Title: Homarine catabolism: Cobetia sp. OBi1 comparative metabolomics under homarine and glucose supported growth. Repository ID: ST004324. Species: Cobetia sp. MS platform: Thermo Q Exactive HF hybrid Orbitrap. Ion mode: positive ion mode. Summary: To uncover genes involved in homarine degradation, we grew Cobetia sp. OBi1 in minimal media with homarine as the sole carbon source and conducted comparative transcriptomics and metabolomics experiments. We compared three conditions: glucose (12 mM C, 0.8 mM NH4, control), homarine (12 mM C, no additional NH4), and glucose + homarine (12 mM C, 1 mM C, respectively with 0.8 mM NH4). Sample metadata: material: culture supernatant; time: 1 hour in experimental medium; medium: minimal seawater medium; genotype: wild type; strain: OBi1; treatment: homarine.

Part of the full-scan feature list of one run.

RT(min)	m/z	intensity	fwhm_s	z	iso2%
14.10	292.015	6.9e4	46	-	-
14.10	349.118	6.5e4	6	-	-
14.10	518.953	2.4e4	16	-	-
14.10	121.029	2.3e4	91	-	-
14.10	329.280	2.0e4	50	-	-
14.12	455.844	2.4e4	15	-	-
14.12	77.039	2.2e4	115	-	-
14.12	151.087	2.0e4	7	-	-
14.13	94.546	8.1e4	15	-	-
14.13	144.077	8.0e4	20	-	-
14.13	700.868	3.8e4	14	-	-
14.13	127.051	3.0e4	18	-	-
14.13	597.959	2.1e4	9	-	-
14.15	98.985	2.8e4	7	-	-
14.15	323.057	2.7e4	21	-	-
14.15	815.860	2.3e4	10	-	-
14.15	231.077	2.1e4	29	-	-
14.16	580.921	1.4e5	12	1	41
14.16	294.976	7.7e4	12	-	-
14.16	250.018	4.6e4	9	-	-
14.16	585.875	3.0e4	16	-	-
14.16	109.102	2.9e4	55	-	-
14.16	138.066	2.3e4	12	-	-
14.18	230.995	1.6e5	8	-	-
14.18	203.998	1.2e5	14	-	-
14.18	139.988	9.4e4	11	-	-
14.18	161.971	5.6e4	9	-	-
14.18	810.908	5.4e4	10	-	-
14.18	481.904	5.0e4	12	-	-
14.18	822.992	4.7e4	7	-	-
14.18	352.920	2.9e4	8	-	-
14.18	472.878	2.7e4	15	-	-
14.18	123.081	2.4e4	76	-	-
14.18	230.140	2.2e4	49	-	-
14.18	247.166	2.0e4	9	-	-
14.19	268.015	1.9e5	50	-	-
14.19	363.016	1.2e5	10	-	-
14.19	350.932	1.1e5	12	1	22
14.19	593.004	1.1e5	8	-	-
14.19	478.010	9.0e4	8	-	-
14.19	137.983	8.5e4	15	-	-
14.19	333.969	8.2e4	11	-	-
14.19	707.998	7.3e4	8	-	-
14.19	812.904	2.9e4	12	-	-
14.19	179.010	2.8e4	9	-	-
14.19	186.055	2.7e4	16	-	-
14.19	711.892	2.1e4	8	-	-
14.19	296.973	2.1e4	11	-	-
14.19	249.103	2.1e4	85	-	-
14.21	695.915	1.4e5	12	1	42
14.21	450.888	1.2e5	13	-	-
14.21	292.942	1.2e5	11	-	-
14.21	262.035	7.0e4	13	-	-
14.21	135.024	6.9e4	9	-	-
14.21	369.947	6.1e4	8	-	-
14.21	368.943	4.1e4	13	-	-
14.21	254.954	3.2e4	9	-	-
14.21	407.936	3.0e4	12	-	-
14.21	496.865	2.7e4	11	-	-
14.21	595.000	2.6e4	7	-	-
14.21	293.991	2.6e4	10	-	-
14.21	367.971	2.4e4	13	-	-
14.22	204.995	1.6e5	15	-	-
14.22	82.538	5.5e4	25	-	-
14.22	111.040	5.4e4	21	-	-
14.22	223.005	5.3e4	13	-	-
14.22	236.986	5.0e4	12	-	-
14.22	256.264	4.1e4	19	-	-
14.22	680.876	3.1e4	11	-	-
14.22	709.994	2.4e4	6	-	-
14.22	231.044	2.4e4	15	-	-
14.22	367.959	2.2e4	12	-	-
14.24	91.030	8.0e4	162	-	-
14.24	213.099	6.9e4	20	-	-
14.24	366.910	5.9e4	14	-	-
14.24	95.050	5.4e4	7	-	-
14.24	252.977	5.3e4	13	-	-
14.24	222.009	4.7e4	12	-	-
14.24	174.997	4.5e4	13	-	-
14.24	596.898	3.7e4	10	-	-
14.24	232.028	3.2e4	10	-	-
14.24	198.997	3.2e4	13	-	-
14.24	274.038	2.6e4	8	-	-
14.25	223.977	5.9e4	21	-	-
14.25	261.998	2.2e4	13	-	-
14.27	360.181	2.2e4	19	-	-
14.29	293.098	3.9e4	11	-	-
14.29	217.077	3.7e4	14	-	-
14.30	470.882	7.7e4	17	-	-
14.30	494.869	6.1e4	17	1	-
14.30	448.909	2.6e4	10	-	-
14.30	339.265	2.4e4	56	-	-
14.30	383.400	2.1e4	19	-	-
14.32	420.901	6.7e4	20	-	-
14.32	396.915	6.1e4	19	-	-
14.32	142.939	3.3e4	28	-	-
14.32	511.896	2.0e4	16	-	-
14.33	95.050	5.3e4	7	-	-
14.33	384.935	5.1e4	8	-	-
14.33	422.898	2.8e4	7	-	-
